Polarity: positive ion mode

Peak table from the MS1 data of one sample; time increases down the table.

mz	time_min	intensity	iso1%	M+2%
110.017	8.83	3.0e1	-	-
182.192	8.83	5.1e0	-	-
149.954	8.84	8.1e0	-	-
141.000	8.85	6.1e0	-	-
110.020	8.86	3.4e1	-	-
111.979	8.86	1.5e1	-	-
117.937	8.86	8.1e0	-	-
129.958	8.86	3.1e0	-	-
124.959	8.87	8.1e0	-	-
110.522	8.88	6.1e0	-	-
163.111	8.89	4.1e0	-	-
171.991	8.90	1.9e1	-	-
154.991	8.90	1.8e1	-	-
101.011	8.90	4.1e0	-	-
100.013	8.90	7.1e0	-	-
140.961	8.90	4.1e0	-	-
391.282	8.91	4.1e0	-	-
115.968	8.95	2.1e1	-	-
110.971	8.95	3.0e0	-	-
101.008	8.96	8.0e0	-	-
114.081	8.96	4.1e0	-	-
242.886	8.96	6.1e0	-	-
100.009	8.98	9.1e0	-	-
155.979	8.98	4.1e0	-	-
165.988	9.00	9.1e0	-	-
103.963	9.00	3.0e0	-	-
111.980	9.01	2.1e1	-	-
139.992	9.01	2.0e1	-	-
267.129	9.01	3.7e1	-	-
111.521	9.01	2.4e1	-	-
112.960	9.01	1.6e1	-	-
405.216	9.01	1.4e1	-	-
140.994	9.01	1.4e1	-	-
117.935	9.01	9.1e0	-	-
221.040	9.01	4.1e0	-	-
281.099	9.02	1.5e1	-	-
487.267	9.02	7.1e0	-	-
334.257	9.02	5.1e0	-	-
486.105	9.03	2.9e1	-	-
410.176	9.03	1.6e1	-	-
102.011	9.03	1.0e1	-	-
489.112	9.03	1.0e1	-	-
366.028	9.03	8.2e0	-	-
113.018	9.03	8.1e0	-	-
106.081	9.03	6.1e0	-	-
247.006	9.03	4.1e0	-	-
121.066	9.04	3.6e1	-	-
419.228	9.04	2.6e1	-	-
145.928	9.05	1.2e1	-	-
119.055	9.05	6.1e0	-	-
474.242	9.06	4.0e1	-	-
171.993	9.06	1.7e1	-	-
176.974	9.06	8.1e0	-	-
469.073	9.06	3.0e0	-	-
111.983	9.07	2.2e1	-	-
130.010	9.07	6.1e0	-	-
100.510	9.07	2.5e1	-	-
159.967	9.07	2.2e1	-	-
111.520	9.07	1.6e1	-	-
155.969	9.07	6.1e0	-	-
100.959	9.07	5.2e0	-	-
184.984	9.08	1.8e1	-	-
115.965	9.09	2.3e1	-	-
156.965	9.09	1.3e1	-	-
113.013	9.09	1.3e1	-	-
127.966	9.09	4.1e0	-	-
147.933	9.09	3.0e0	-	-
258.895	9.10	1.7e1	-	-
102.015	9.10	5.1e0	-	-
137.993	9.11	5.1e0	-	-
112.966	9.12	1.2e1	-	-
149.022	9.12	8.1e0	-	-
143.961	9.12	2.3e1	-	-
369.176	9.12	6.1e0	-	-
110.521	9.12	5.1e0	-	-
106.076	9.12	4.1e0	-	-
139.988	9.13	2.2e1	-	-
267.122	9.13	1.6e1	-	-
187.959	9.13	8.1e0	-	-
146.979	9.13	4.9e0	-	-
125.966	9.14	4.1e0	-	-
114.966	9.15	1.0e1	-	-
425.143	9.15	1.0e1	-	-
129.955	9.15	3.0e0	-	-
101.063	9.15	3.0e0	-	-
370.832	9.15	3.0e0	-	-
112.518	9.16	1.1e1	-	-
117.947	9.16	9.2e0	-	-
419.230	9.17	2.8e1	-	-
154.992	9.17	1.9e1	-	-
142.961	9.17	8.1e0	-	-
101.507	9.17	7.1e0	-	-
243.883	9.17	7.1e0	-	-
101.063	9.18	3.0e0	-	-
111.524	9.19	1.3e1	-	-
171.999	9.19	1.3e1	-	-
139.989	9.20	2.2e1	-	-
281.099	9.20	8.1e0	-	-
153.991	9.20	6.5e0	-	-
433.245	9.21	2.4e1	-	-
169.979	9.21	1.8e1	-	-
130.006	9.21	1.1e1	-	-
113.013	9.21	9.0e0	-	-
487.084	9.23	9.8e0	-	-
126.971	9.24	5.1e0	-	-
156.969	9.25	1.5e1	-	-
474.254	9.26	3.0e1	-	-
184.983	9.26	1.8e1	-	-
159.972	9.26	1.4e1	-	-
102.013	9.26	6.7e0	-	-
122.066	9.26	4.1e0	-	-
158.006	9.27	2.1e1	-	-
111.984	9.27	2.1e1	-	-
154.980	9.27	1.9e1	-	-
488.279	9.27	1.0e1	-	-
143.047	9.27	4.1e0	-	-
391.296	9.29	8.1e0	-	-
101.503	9.29	4.5e0	-	-
100.013	9.29	7.1e0	-	-
138.976	9.29	5.1e0	-	-
109.020	9.29	3.0e0	-	-
112.962	9.30	1.9e1	-	-
153.980	9.30	1.3e1	-	-
101.088	9.30	3.0e0	-	-
157.000	9.31	6.3e0	-	-
139.986	9.34	3.1e1	-	-
111.980	9.34	1.9e1	-	-
143.964	9.34	1.4e1	-	-
140.991	9.34	9.4e0	-	-
127.968	9.34	4.1e0	-	-
159.971	9.34	1.6e1	-	-
420.804	9.35	4.1e0	-	-
410.790	9.35	3.0e0	-	-
137.961	9.36	4.1e0	-	-
171.151	9.37	5.1e0	-	-
101.509	9.37	4.1e0	-	-
130.006	9.38	1.2e1	-	-
112.517	9.38	8.1e0	-	-
274.873	9.38	4.3e0	-	-
139.989	9.41	2.7e1	-	-
282.908	9.41	6.1e0	-	-
117.970	9.41	5.3e0	-	-
148.970	9.42	4.1e0	-	-
184.982	9.43	2.2e1	-	-
111.518	9.44	1.6e1	-	-
101.010	9.44	6.1e0	-	-
100.509	9.45	2.3e1	-	-
153.985	9.45	6.5e0	-	-
329.001	9.45	5.4e0	-	-
142.988	9.45	5.1e0	-	-
154.991	9.45	1.7e1	-	-
139.992	9.46	2.8e1	-	-
182.968	9.46	1.4e1	-	-
143.032	9.46	4.1e0	-	-
110.522	9.47	9.1e0	-	-
125.961	9.47	4.1e0	-	-
171.992	9.48	1.8e1	-	-
112.969	9.48	1.5e1	-	-
114.974	9.48	1.1e1	-	-
137.986	9.48	4.8e0	-	-
158.000	9.49	1.9e1	-	-
111.522	9.50	1.8e1	-	-
147.960	9.50	7.7e0	-	-
131.965	9.51	4.1e0	-	-
282.921	9.53	1.2e1	-	-
101.068	9.53	6.1e0	-	-
145.935	9.55	1.9e1	-	-
241.885	9.55	1.8e1	-	-
158.004	9.55	1.7e1	-	-
102.088	9.55	4.1e0	-	-
184.982	9.56	1.3e1	-	-
242.896	9.56	5.1e0	-	-
127.967	9.56	4.1e0	-	-
142.987	9.57	6.9e0	-	-
275.193	9.58	9.1e0	-	-
171.146	9.58	4.1e0	-	-
112.516	9.59	1.2e1	-	-
116.977	9.61	4.1e0	-	-
195.932	9.61	3.0e0	-	-
153.979	9.61	9.1e0	-	-
131.966	9.61	7.1e0	-	-
163.990	9.62	5.0e0	-	-
111.519	9.63	2.2e1	-	-
111.986	9.63	1.7e1	-	-
282.915	9.63	5.1e0	-	-
139.031	9.63	4.1e0	-	-
143.963	9.64	1.9e1	-	-
153.988	9.65	9.5e0	-	-
204.976	9.66	3.0e0	-	-
140.994	9.67	1.0e1	-	-
100.509	9.67	2.5e1	-	-
126.965	9.67	6.1e0	-	-
169.976	9.68	1.9e1	-	-
142.987	9.68	1.1e1	-	-
112.958	9.68	1.0e1	-	-
124.960	9.69	4.1e0	-	-
113.014	9.71	1.3e1	-	-
155.981	9.71	4.1e0	-	-
126.958	9.72	7.1e0	-	-
138.981	9.72	5.1e0	-	-
